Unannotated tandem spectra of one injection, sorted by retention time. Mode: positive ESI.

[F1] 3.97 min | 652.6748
mz,intensity
353.0141,3
396.9998,5
591.1794,7
635.2156,100
635.3925,15
636.2136,36
637.1902,6

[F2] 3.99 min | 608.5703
mz,intensity
265.0218,27
267.9597,16
282.9897,6
301.9267,5
326.9622,14
412.8956,5
487.8965,9
495.1466,15
503.0531,20
528.1237,7
545.1772,4
548.0203,5
550.0217,25
573.9268,4
580.1163,7
590.1819,20
590.7751,16
591.1223,100
591.2900,59
592.2103,74
593.1158,7

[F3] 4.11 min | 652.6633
mz,intensity
218.9279,12
232.8969,15
282.9908,15
308.9305,23
311.1483,18
368.8654,36
411.0534,20
464.8973,28
505.0219,25
515.9608,13
548.2094,12
581.1980,29
609.0218,28
617.1549,29
618.1420,42
622.0218,16
633.1155,33
634.0224,19
634.2532,21
635.0777,100
635.2984,94
636.2372,71

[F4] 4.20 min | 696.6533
mz,intensity
219.0272,13
304.0843,37
385.7715,12
408.1465,12
409.8351,27
414.8430,30
491.9281,12
511.5851,21
551.3348,11
597.0845,12
612.9905,30
617.1470,36
644.0841,16
649.9907,22
661.1475,13
662.5219,24
677.1844,21
678.3055,19
679.3267,100
680.1426,53
680.5269,12
681.2094,21

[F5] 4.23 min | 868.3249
mz,intensity
414.0537,4
722.3696,13
723.3732,9
850.4942,100
850.6845,15
851.4668,57
851.6598,5
852.4782,20
866.4493,25

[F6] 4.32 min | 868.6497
mz,intensity
722.4374,11
723.3616,4
850.4655,100
850.7552,8
851.4424,57
851.5681,8
852.5070,28
853.3447,5
866.4029,7

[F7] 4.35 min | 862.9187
mz,intensity
282.9597,21
371.9570,15
390.0804,22
408.0885,23
408.8988,17
483.9279,13
580.1586,30
613.2720,19
690.4825,19
716.3505,100
716.7116,15
717.2824,57
718.3249,42
766.3990,17
799.2277,17
806.3969,17
817.9913,17
843.3243,31
844.4423,47
845.4678,20
846.3888,65
861.3645,32

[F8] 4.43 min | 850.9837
mz,intensity
396.1745,32
397.1404,16
398.0968,5
704.4120,100
704.6073,14
705.3990,81
706.4008,31
707.4105,5

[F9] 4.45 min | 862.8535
mz,intensity
348.9275,5
360.1469,5
374.1782,6
390.0634,21
408.0990,40
409.0504,10
410.0710,15
570.3030,5
572.1158,5
585.3971,5
614.2720,6
684.8969,5
716.3575,100
717.3694,94
717.6781,8
718.3681,33
761.9907,6
788.3032,5
827.2869,6
835.4277,5
845.1924,9
846.3987,5

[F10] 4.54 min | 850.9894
mz,intensity
396.1808,24
397.0825,12
558.3204,4
704.3835,100
705.3652,74
705.5560,11
706.3769,28
707.3379,6
848.4448,4

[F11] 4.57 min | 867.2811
mz,intensity
396.1623,3
412.1078,19
413.1391,11
414.1457,17
720.3986,52
720.5523,6
721.4064,47
721.5675,4
722.4030,100
723.3840,33
850.5142,22
851.5041,11
864.5588,7
865.4873,15

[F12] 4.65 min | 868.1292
mz,intensity
414.1681,27
415.1780,8
720.5151,3
721.4830,4
722.4551,100
723.3941,62
724.4097,13
848.5273,5
850.4874,5
866.5248,42

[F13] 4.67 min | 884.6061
mz,intensity
369.1470,9
382.0959,9
396.1479,23
397.1479,18
412.1269,19
414.1645,31
415.1599,11
430.0832,38
431.1394,10
704.3162,16
705.4145,15
722.3450,30
723.3560,18
738.3951,100
739.4191,59
740.3900,50
741.3974,9
864.4152,9
865.2911,9
866.4374,55
867.4341,27
882.4380,20

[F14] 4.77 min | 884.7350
mz,intensity
382.1237,12
384.0986,6
396.1426,13
412.0590,13
414.0738,8
414.3363,8
430.1196,8
704.3519,27
705.3705,11
706.3997,7
720.2871,6
722.3589,15
723.4259,6
738.3878,28
739.4322,18
740.3488,7
865.3531,7
866.4747,100
866.7358,6
867.4230,46
867.5948,7
868.4155,19

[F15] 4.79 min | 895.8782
mz,intensity
379.0545,7
407.0633,5
441.1423,41
442.1180,11
720.5169,6
749.4057,100
749.5334,19
750.3955,72
750.6013,5
751.4399,26
752.4045,7
796.2410,6
848.3049,8
850.4608,17
851.2277,6
851.5284,6
852.5573,7
857.3406,6
858.1663,7
859.5093,7
866.4501,20
876.3468,16

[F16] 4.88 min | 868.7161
mz,intensity
380.1176,35
381.2073,10
396.1180,3
398.2549,4
414.1341,11
415.1240,3
707.4339,3
722.4150,32
723.4324,17
724.4053,10
849.5031,6
850.4818,92
851.4918,40
852.4718,14
866.4968,100

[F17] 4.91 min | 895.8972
mz,intensity
402.8344,12
428.9969,12
441.0393,14
523.5159,14
614.1807,16
667.6782,12
674.4907,14
738.3438,25
749.3745,26
749.6736,11
750.3995,25
751.4714,36
795.7406,16
796.3983,13
822.1479,11
850.4431,100
851.2715,14
864.5456,24
865.2930,19
876.4622,27
877.4114,13
878.5268,17

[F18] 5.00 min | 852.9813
mz,intensity
380.1551,3
398.1599,31
399.1513,15
560.2816,6
706.4042,100
706.6575,9
707.3984,79
707.6522,3
708.4042,26
850.6036,4

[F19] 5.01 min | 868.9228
mz,intensity
380.0614,6
380.2790,6
382.0842,3
398.1470,73
399.1213,41
561.2662,4
706.3893,85
706.7678,3
707.3732,78
708.3669,19
709.2753,7
709.4941,4
722.3804,100
723.4105,63
724.3423,23
850.4869,14
851.4203,6

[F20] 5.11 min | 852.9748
mz,intensity
380.1359,5
398.1506,28
399.1825,9
560.3543,3
706.4308,100
707.4150,76
708.4291,25
850.6381,4

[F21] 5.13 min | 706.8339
mz,intensity
380.1968,8
398.1508,47
399.1707,16
560.2791,100
561.2551,48
562.2994,10

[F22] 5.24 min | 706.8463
mz,intensity
380.1331,6
398.1364,41
399.1586,11
560.2914,100
561.2751,37
561.4086,6
562.2976,5
688.4196,8
689.3531,4

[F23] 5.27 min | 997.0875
mz,intensity
380.1812,5
706.4106,17
707.4510,9
734.3878,14
735.4020,10
736.4496,6
748.5144,5
764.4812,29
765.4269,15
834.4939,46
835.4601,34
836.5351,10
850.4926,13
851.4717,10
852.5128,100
853.4996,65
854.5045,18
978.5563,41
979.5403,24
980.4637,9
994.5374,17
995.5516,9

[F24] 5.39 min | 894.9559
mz,intensity
380.1967,8
398.1469,54
399.1637,24
688.4265,8
689.4565,6
706.4126,100
707.4492,82
708.3656,30
734.3729,19
735.4309,15
748.4611,68
749.4502,84
750.4370,22
764.4457,13
765.3536,8
834.4610,99
834.6730,19
835.4814,97
835.7149,13
836.4202,20
877.3150,8
878.4603,23

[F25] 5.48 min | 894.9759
mz,intensity
380.1954,12
396.1930,5
398.1828,43
399.1197,14
614.1357,6
688.2432,6
706.4214,32
707.4495,25
708.5265,8
734.4297,100
735.4169,66
736.4468,26
748.4387,64
749.4396,67
750.4067,67
751.4080,15
834.4961,80
835.4523,42
836.4251,19
850.3389,8
851.3946,6
892.5712,11

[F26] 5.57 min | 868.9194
mz,intensity
380.1054,4
398.1010,7
568.1879,7
569.2529,6
570.1236,5
585.0876,5
586.1373,10
588.1556,10
704.3224,5
706.4457,9
707.4263,6
722.3412,26
723.3228,8
822.4120,8
836.4479,70
837.4170,20
838.4050,10
849.5102,6
850.4943,100
851.4501,52
852.4716,12
866.4986,41

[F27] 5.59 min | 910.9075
mz,intensity
380.1704,6
381.1757,4
398.1607,29
399.1778,15
400.2143,4
603.3168,4
629.3542,3
689.3699,3
748.4484,100
749.4146,80
750.4166,22
764.3829,78
764.5879,16
765.4333,65
766.4330,23
850.4773,41
851.5126,38
852.4736,12
853.5324,4
892.1381,4
894.4257,5

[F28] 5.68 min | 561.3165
mz,intensity
157.0189,10
159.1120,5
162.9465,6
164.9436,5
171.2030,5
173.0667,5
176.9644,5
182.8804,8
185.0399,27
199.0371,76
199.9781,6
201.0908,6
203.0488,6
209.0490,11
217.0068,15
217.9689,5
227.0223,42
244.9857,100
246.0490,17
263.0024,39
280.9346,81
282.0935,7

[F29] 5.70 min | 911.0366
mz,intensity
398.1842,40
399.2260,15
454.0235,13
629.1571,24
630.2094,25
723.2420,13
748.4594,93
749.4006,100
750.4415,28
764.3809,88
765.4030,65
765.5271,11
766.4322,35
850.4033,52
851.4124,27
852.5106,24
891.3898,12
892.4054,45
893.3781,29
894.3133,90
908.5934,22
909.5128,33

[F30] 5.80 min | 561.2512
mz,intensity
163.0639,16
170.9321,16
185.0373,65
185.8583,11
199.0800,97
200.0770,19
216.9216,11
226.9803,23
244.9841,96
245.8440,37
262.9425,71
263.9601,14
280.1200,17
281.0245,100
281.8857,24
445.9454,10
475.0529,10
507.1679,13
541.1780,14
542.2130,11
543.0408,18
543.9143,12

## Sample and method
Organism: Fungi
Acquired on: amaZon X
Preparation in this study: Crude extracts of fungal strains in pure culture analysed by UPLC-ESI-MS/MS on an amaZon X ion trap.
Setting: root endosphere isolate
Material: crude extract of pure fungal culture
Method: UPLC-ESI-MS/MS, amaZon X
Title: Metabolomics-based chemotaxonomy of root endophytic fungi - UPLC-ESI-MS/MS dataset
